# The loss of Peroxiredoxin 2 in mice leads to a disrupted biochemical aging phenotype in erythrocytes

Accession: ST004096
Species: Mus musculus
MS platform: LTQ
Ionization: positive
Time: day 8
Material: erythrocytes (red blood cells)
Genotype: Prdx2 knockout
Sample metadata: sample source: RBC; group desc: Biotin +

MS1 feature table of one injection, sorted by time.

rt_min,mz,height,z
3.20,138.2,2.7e4,-
3.20,410.0,1.9e4,-
3.22,118.2,1.9e4,-
3.22,320.1,1.8e4,-
3.22,115.2,1.6e4,-
3.23,411.7,5.0e4,-
3.23,460.3,1.7e4,-
3.23,250.1,1.2e4,-
3.23,525.4,1.2e4,1
3.23,308.1,1.2e4,-
3.23,172.2,5.9e4,-
3.23,520.3,5.5e4,1
3.23,411.1,4.4e4,-
3.23,226.1,2.8e4,-
3.23,243.1,1.6e4,-
3.23,805.4,1.2e4,-
3.24,442.1,8.4e4,-
3.24,534.2,4.9e4,1
3.24,354.3,1.6e4,-
3.25,441.4,3.8e4,-
3.25,407.4,1.1e4,-
3.26,121.2,2.8e4,-
3.26,361.2,4.9e4,1
3.26,805.7,9.8e3,-
3.27,148.3,3.1e4,-
3.27,349.2,1.9e4,1
3.27,517.2,1.4e4,-
3.27,144.2,1.2e4,-
3.28,222.1,2.0e4,-
3.28,295.2,1.8e4,-
3.28,296.2,1.5e4,-
3.29,410.5,2.4e4,-
3.30,119.1,2.2e4,-
3.30,312.6,1.3e4,-
3.30,326.4,1.2e4,-
3.30,231.1,1.7e4,-
3.30,316.1,1.3e4,-
3.30,287.1,1.2e4,-
3.30,126.2,1.1e4,-
3.31,315.1,1.7e4,-
